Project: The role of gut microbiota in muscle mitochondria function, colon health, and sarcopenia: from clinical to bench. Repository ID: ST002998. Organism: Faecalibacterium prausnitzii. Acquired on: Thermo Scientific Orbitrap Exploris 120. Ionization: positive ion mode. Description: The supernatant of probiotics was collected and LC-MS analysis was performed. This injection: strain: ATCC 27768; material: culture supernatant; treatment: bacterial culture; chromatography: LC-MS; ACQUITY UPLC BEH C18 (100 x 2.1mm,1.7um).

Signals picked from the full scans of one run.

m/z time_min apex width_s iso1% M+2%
458.2 4.26 9.0e5 5 - -
239.1 4.26 8.9e5 6 - -
261.2 4.26 8.9e5 5 - -
400.2 4.26 6.1e5 4 - -
442.2 4.26 6.1e5 4 - -
274.1 4.26 5.5e5 3 - -
199.1 4.26 5.0e5 6 - -
71.6 4.26 4.8e5 3 - -
777.9 4.26 4.3e5 3 - -
331.0 4.26 4.3e5 3 33 -
860.4 4.26 4.3e5 5 - -
469.2 4.26 4.3e5 4 - -
586.3 4.26 3.2e5 4 - -
635.3 4.26 3.0e5 3 58 -
312.2 4.26 2.7e5 5 - -
722.8 4.26 2.6e5 7 51 -
807.4 4.26 2.5e5 5 - -
499.3 4.26 2.4e5 11 - -
558.2 4.26 2.4e5 5 - -
799.4 4.26 2.2e5 7 - -
723.2 4.26 2.1e5 7 - -
540.2 4.26 2.0e5 9 - -
304.2 4.27 2.9e6 3 - -
476.2 4.27 2.2e6 5 - -
548.3 4.27 1.8e6 4 29 -
294.1 4.27 1.8e6 3 19 -
238.0 4.27 1.5e6 3 - -
533.3 4.27 1.2e6 4 - -
717.3 4.27 9.4e5 3 35 16
457.3 4.27 8.4e5 3 - -
497.3 4.27 6.0e5 4 - -
342.2 4.27 5.3e5 3 - -
533.8 4.27 5.2e5 5 - -
589.3 4.27 5.0e5 3 - -
616.3 4.27 5.0e5 3 - -
678.3 4.27 4.9e5 4 - -
591.3 4.27 4.8e5 7 - -
224.2 4.27 4.6e5 6 - -
777.4 4.27 3.8e5 5 62 -
1023.5 4.27 3.8e5 5 53 -
914.4 4.27 3.2e5 5 55 -
818.4 4.27 3.1e5 3 - -
424.2 4.27 2.7e5 5 - -
293.1 4.27 2.6e5 3 - -
678.8 4.27 2.4e5 4 - -
236.6 4.27 2.2e5 4 - -
156.6 4.27 2.1e5 3 - -
944.5 4.27 2.1e5 4 - -
773.4 4.27 1.9e5 15 - -
497.7 4.29 1.6e6 5 17 -
599.2 4.29 1.3e6 3 - -
654.1 4.29 7.8e5 3 48 18
333.2 4.29 7.0e5 5 - -
401.2 4.29 6.6e5 4 - -
223.1 4.29 3.9e5 5 - -
685.3 4.29 3.2e5 6 - -
262.1 4.30 2.2e6 4 - -
347.2 4.30 1.5e6 3 - -
810.3 4.30 8.5e5 3 39 15
296.2 4.30 8.3e5 4 - -
255.1 4.30 8.1e5 5 - -
502.2 4.30 6.3e5 3 - -
343.2 4.30 6.1e5 10 - -
331.2 4.30 5.9e5 7 - -
697.3 4.30 5.2e5 3 38 -
588.3 4.30 5.1e5 7 - -
713.3 4.30 4.3e5 5 47 -
908.4 4.30 4.2e5 5 61 -
330.2 4.30 4.1e5 5 - -
299.1 4.30 3.7e5 4 - -
298.2 4.30 3.7e5 9 - -
452.7 4.30 2.8e5 3 - -
429.7 4.30 1.9e5 4 - -
722.3 4.31 3.2e6 3 34 12
375.2 4.31 1.8e6 3 40 -
1136.5 4.31 1.7e6 3 54 22
408.2 4.31 1.1e6 9 22 -
709.3 4.31 9.8e5 3 47 -
518.3 4.31 8.6e5 9 - -
356.1 4.31 8.1e5 3 - -
618.3 4.31 7.9e5 3 - -
371.7 4.31 6.8e5 3 - -
862.4 4.31 5.2e5 6 55 -
808.4 4.31 5.2e5 5 - -
588.8 4.31 3.0e5 8 - -
357.7 4.31 2.8e5 3 - -
641.3 4.32 2.6e6 3 32 10
1096.5 4.32 2.4e6 3 55 -
305.2 4.32 1.7e6 3 - -
377.2 4.32 1.6e6 4 - -
419.2 4.32 1.2e6 3 32 -
378.1 4.32 8.8e5 3 - -
534.3 4.32 5.5e5 5 - -
478.2 4.32 4.6e5 3 - -
426.2 4.32 3.5e5 3 - -
615.3 4.32 2.3e5 3 - -
628.2 4.32 2.1e5 7 - -
743.3 4.32 2.1e5 7 - -
259.1 4.33 3.1e6 3 11 -
275.2 4.33 1.2e6 7 - -
752.3 4.33 9.1e5 3 33 11
440.7 4.33 5.6e5 3 - -
507.2 4.33 5.5e5 3 - -
395.2 4.33 5.4e5 3 - -
696.4 4.33 5.1e5 3 - -
301.1 4.33 4.7e5 7 - -
604.3 4.33 4.2e5 5 - -
563.3 4.33 3.9e5 4 - -
704.3 4.33 3.5e5 4 - -
441.2 4.33 3.4e5 2 - -
459.7 4.33 3.2e5 5 - -
826.3 4.33 2.6e5 3 - -
414.2 4.33 2.4e5 4 - -
704.9 4.33 2.4e5 3 - -
918.1 4.33 2.0e5 3 - -
628.3 4.33 1.9e5 13 - -
693.2 4.34 2.0e6 3 25 -
315.2 4.34 1.8e6 6 - -
598.3 4.34 1.6e6 5 - -
136.6 4.34 1.1e6 5 - -
566.3 4.34 9.4e5 3 26 -
498.3 4.34 8.9e5 7 - -
417.2 4.34 8.2e5 3 - -
354.2 4.34 6.9e5 3 - -
489.3 4.34 6.3e5 3 - -
550.2 4.34 6.1e5 4 - -
637.3 4.34 6.0e5 2 - -
727.4 4.34 5.7e5 4 33 -
459.3 4.34 5.5e5 3 - -
418.2 4.34 5.3e5 6 - -
516.2 4.34 4.8e5 3 - -
109.0 4.34 4.8e5 4 - -
659.3 4.34 4.7e5 3 - -
505.2 4.34 4.1e5 7 - -
240.6 4.34 3.9e5 4 - -
487.3 4.34 3.8e5 4 - -
515.3 4.34 3.6e5 3 - -
439.2 4.34 3.5e5 5 - -
637.8 4.34 3.1e5 3 - -
686.3 4.34 2.6e5 6 - -
450.2 4.34 2.2e5 11 - -
738.4 4.35 2.2e6 4 37 -
380.2 4.35 1.7e6 5 17 -
738.9 4.35 1.6e6 4 28 -
407.2 4.35 1.2e6 5 - -
528.2 4.35 1.2e6 2 18 -
492.8 4.35 9.8e5 4 19 -
310.2 4.35 8.7e5 3 - -
639.3 4.35 8.6e5 3 - -
175.1 4.35 7.3e5 5 - -
334.1 4.35 5.2e5 5 - -
493.3 4.35 4.8e5 4 - -
561.3 4.35 4.7e5 3 - -
542.3 4.35 4.0e5 3 - -
370.2 4.35 3.7e5 5 - -
253.1 4.35 3.0e5 3 - -
283.0 4.35 2.8e5 3 - -
324.1 4.35 2.6e5 6 - -
701.3 4.35 2.6e5 4 59 -
585.2 4.35 2.2e5 6 - -
434.2 4.35 2.2e5 11 - -
579.8 4.35 2.1e5 5 - -
435.2 4.36 2.7e6 3 19 6
263.1 4.36 2.5e6 5 11 -
533.2 4.36 1.6e6 3 - -
374.2 4.36 1.4e6 3 - -
245.1 4.36 1.1e6 3 - -
319.2 4.36 9.7e5 7 - -
438.2 4.36 5.1e5 9 - -
83.1 4.36 3.8e5 3 - -
325.1 4.36 3.0e5 7 36 -
632.8 4.36 2.8e5 4 - -
290.1 4.36 2.7e5 4 - -
813.4 4.36 2.1e5 5 - -
541.2 4.36 2.0e5 3 - -
363.2 4.37 1.3e6 3 - -
770.3 4.37 1.3e6 5 36 -
347.2 4.37 1.0e6 3 - -
486.7 4.37 7.6e5 3 - -
570.3 4.37 7.5e5 7 27 -
809.4 4.37 6.3e5 4 39 -
562.2 4.37 6.0e5 5 - -
653.1 4.37 4.8e5 5 - -
374.7 4.37 4.0e5 3 - -
257.7 4.37 3.6e5 4 - -
734.3 4.37 2.7e5 4 - -
607.8 4.37 2.2e5 3 - -
845.4 4.37 2.1e5 7 - -
219.1 4.39 1.9e6 2 10 11
730.9 4.39 1.5e6 4 39 -
481.2 4.39 1.2e6 3 17 -
731.4 4.39 1.1e6 4 - -
365.2 4.39 9.4e5 3 - -
371.7 4.39 8.0e5 3 - -
527.2 4.39 7.0e5 3 - -
443.3 4.39 6.7e5 5 - -
472.2 4.39 5.8e5 3 - -
360.1 4.39 5.3e5 5 - -
403.2 4.39 5.3e5 6 - -
528.3 4.39 5.2e5 5 - -
470.2 4.39 4.6e5 4 - -
528.8 4.39 3.7e5 3 - -
436.7 4.39 3.7e5 3 - -
535.2 4.39 3.0e5 5 - -
722.8 4.39 3.0e5 4 - -
385.7 4.39 2.6e5 3 - -
689.8 4.39 2.4e5 2 - -
663.8 4.39 2.1e5 6 - -
602.3 4.39 1.9e5 9 - -
284.2 4.40 1.7e6 4 - -
420.7 4.40 7.5e5 6 - -
543.2 4.40 6.6e5 3 - -
456.2 4.40 6.3e5 3 - -
340.1 4.40 6.1e5 3 - -
782.3 4.40 5.7e5 4 33 -
769.3 4.40 4.5e5 3 - -
178.1 4.40 4.3e5 9 - -
421.2 4.40 3.1e5 6 - -
791.4 4.40 2.8e5 3 38 -
713.9 4.40 2.7e5 4 - -
320.1 4.40 2.7e5 6 - -
174.1 4.40 2.6e5 12 - -
480.2 4.40 2.2e5 7 - -
293.1 4.41 2.5e6 8 - -
337.2 4.41 2.3e6 18 - -
235.1 4.41 1.8e6 24 - -
647.3 4.41 1.3e6 3 33 -
641.3 4.41 6.3e5 3 - -
627.2 4.41 6.3e5 3 - -
824.3 4.41 5.9e5 3 52 -
192.1 4.41 4.6e5 11 - -
584.2 4.41 4.3e5 3 - -
559.2 4.41 3.8e5 3 - -
280.1 4.41 3.8e5 19 - -
492.2 4.41 3.8e5 6 - -
547.2 4.41 3.6e5 5 - -
183.1 4.41 2.9e5 13 - -
791.9 4.41 2.5e5 4 - -
282.1 4.41 2.5e5 13 - -
469.2 4.41 2.4e5 3 - -
572.3 4.41 2.3e5 5 - -
318.7 4.41 2.2e5 4 - -
760.3 4.41 2.1e5 3 - -
533.8 4.41 2.0e5 3 - -
431.2 4.42 1.9e6 3 - -
599.2 4.42 1.7e6 3 19 -
404.2 4.42 9.8e5 4 - -
658.3 4.42 7.1e5 3 41 -
577.2 4.42 5.8e5 3 55 -
249.1 4.42 4.6e5 7 - -
645.2 4.42 4.5e5 3 - -
521.8 4.42 2.2e5 8 - -
913.9 4.42 2.1e5 2 - -
380.7 4.42 2.0e5 7 - -
531.2 4.43 6.4e5 3 - -
394.2 4.43 6.1e5 5 22 -
172.1 4.43 5.6e5 4 - -
410.2 4.43 4.9e5 6 23 -
560.3 4.43 3.8e5 4 - -
638.2 4.43 3.4e5 4 - -
560.0 4.43 3.2e5 5 - -
833.3 4.43 2.9e5 3 48 -
662.3 4.44 2.6e6 4 41 -
674.3 4.44 1.8e6 4 - -
619.3 4.44 8.5e5 3 43 16
630.1 4.44 5.0e5 5 - -
509.7 4.44 4.4e5 3 - -
331.7 4.44 3.0e5 3 - -
818.3 4.44 2.9e5 3 - -
479.7 4.44 2.9e5 4 - -
510.2 4.44 2.8e5 6 - -
696.2 4.44 2.7e5 3 - -
627.8 4.44 2.5e5 7 - -
818.8 4.44 2.3e5 4 - -
311.7 4.44 2.1e5 14 - -
391.1 4.45 2.9e6 3 15 -
419.2 4.45 1.5e6 3 - -
862.4 4.45 1.4e6 3 49 -
775.9 4.45 1.2e6 3 38 -
776.4 4.45 1.2e6 3 - -
1097.5 4.45 9.0e5 3 57 -
544.2 4.45 5.6e5 3 - -
431.7 4.45 3.9e5 4 - -
849.4 4.45 2.5e5 5 50 -
480.7 4.45 2.0e5 9 - -
266.2 4.46 2.2e6 5 11 -
504.2 4.46 9.6e5 3 - -
335.2 4.46 8.4e5 3 12 -
586.7 4.46 8.3e5 4 - -
147.1 4.46 6.8e5 5 - -
433.2 4.46 6.7e5 3 - -
649.3 4.46 6.3e5 3 - -
662.8 4.46 5.2e5 5 - -
443.7 4.46 4.5e5 5 - -
690.9 4.46 4.2e5 3 58 -
587.0 4.46 3.9e5 4 - -
472.2 4.46 3.7e5 3 - -
582.2 4.46 3.7e5 3 - -
691.4 4.46 3.4e5 3 - -
455.7 4.46 3.4e5 3 - -
789.3 4.46 3.4e5 3 - -
643.3 4.46 3.3e5 3 - -
814.3 4.46 3.2e5 4 - -
762.9 4.46 3.0e5 6 - -
762.4 4.46 2.9e5 3 - -
390.2 4.46 2.9e5 6 - -
361.2 4.46 2.8e5 3 - -
630.3 4.46 2.8e5 3 - -
775.3 4.46 2.7e5 4 - -
983.5 4.46 2.3e5 3 - -
236.1 4.46 2.1e5 13 - -
704.3 4.46 1.9e5 4 - -
277.1 4.47 2.5e6 3 17 -
439.2 4.47 8.3e5 4 - -
586.3 4.47 7.3e5 5 23 -
425.1 4.47 6.7e5 3 15 -
660.2 4.47 5.8e5 3 36 -
527.1 4.47 5.3e5 3 - -
452.7 4.47 5.3e5 5 - -
516.2 4.47 5.2e5 3 - -
739.3 4.47 5.2e5 4 31 -
438.2 4.47 5.2e5 5 - -
399.1 4.47 4.1e5 3 - -
747.3 4.47 4.1e5 5 - -
491.2 4.47 4.0e5 3 - -
424.2 4.47 3.9e5 5 - -
228.1 4.47 3.1e5 7 - -
626.2 4.47 3.0e5 3 - -
453.2 4.47 3.0e5 5 - -
543.8 4.47 2.9e5 3 - -
646.3 4.47 2.6e5 4 - -
646.9 4.47 2.5e5 5 - -
578.8 4.47 2.4e5 7 - -
427.1 4.47 2.4e5 3 - -
201.1 4.47 2.2e5 5 - -
555.2 4.49 2.8e6 4 25 5
315.2 4.49 1.5e6 5 - -
205.1 4.49 1.3e6 4 8 -
530.2 4.49 9.0e5 3 - -
887.4 4.49 6.8e5 5 46 14
487.2 4.49 6.4e5 4 - -
768.4 4.49 5.0e5 4 - -
488.2 4.49 4.0e5 5 - -
465.2 4.49 4.0e5 4 38 23
481.7 4.49 2.7e5 3 - -
672.3 4.49 2.4e5 4 - -
493.7 4.49 2.2e5 5 - -
812.4 4.49 2.1e5 5 - -
654.2 4.50 2.1e6 3 28 -
225.0 4.50 1.2e6 3 - -
405.2 4.50 8.7e5 3 - -
127.0 4.50 8.7e5 3 - -
243.0 4.50 8.1e5 3 - -
617.8 4.50 7.1e5 3 - -
481.2 4.50 6.7e5 3 - -
261.0 4.50 6.5e5 3 - -
420.2 4.50 6.1e5 4 - -
768.9 4.50 5.1e5 3 - -
511.2 4.50 5.0e5 3 46 -
700.3 4.50 4.3e5 3 - -
207.0 4.50 4.1e5 3 - -
699.8 4.50 4.1e5 3 44 -
351.7 4.50 3.7e5 3 - -
283.0 4.50 3.1e5 3 - -
99.0 4.50 2.7e5 4 - -
536.2 4.50 2.4e5 4 - -
521.1 4.50 2.3e5 5 - -
563.7 4.50 2.2e5 3 - -
553.8 4.50 1.9e5 5 - -
618.3 4.51 1.5e6 3 - -
75.0 4.51 1.3e6 3 - -
442.3 4.51 9.4e5 3 26 -
697.3 4.51 9.0e5 3 30 -
414.1 4.51 7.4e5 3 - -
664.3 4.51 7.0e5 3 26 -
333.2 4.51 6.3e5 5 - -
670.1 4.51 5.7e5 3 - -
764.9 4.51 5.1e5 4 35 -
414.3 4.51 3.8e5 5 - -
765.4 4.51 3.7e5 3 - -
366.2 4.51 3.6e5 5 - -
970.4 4.51 3.4e5 3 58 -
626.8 4.51 3.4e5 4 - -
220.6 4.51 3.4e5 5 - -
681.3 4.51 3.1e5 3 - -
614.2 4.51 3.1e5 4 - -
281.1 4.51 3.0e5 5 - -
374.1 4.51 3.0e5 5 - -
310.7 4.51 2.7e5 4 - -
522.8 4.51 2.6e5 4 - -
455.3 4.51 2.5e5 7 - -
265.2 4.51 2.3e5 3 - -
307.7 4.51 2.3e5 4 - -
937.4 4.51 2.2e5 3 - -
330.7 4.51 2.1e5 7 - -
728.4 4.52 1.7e6 3 33 30
551.2 4.52 1.5e6 3 21 26
728.9 4.52 1.2e6 3 21 -
233.1 4.52 9.1e5 11 - -
777.4 4.52 8.8e5 3 34 -
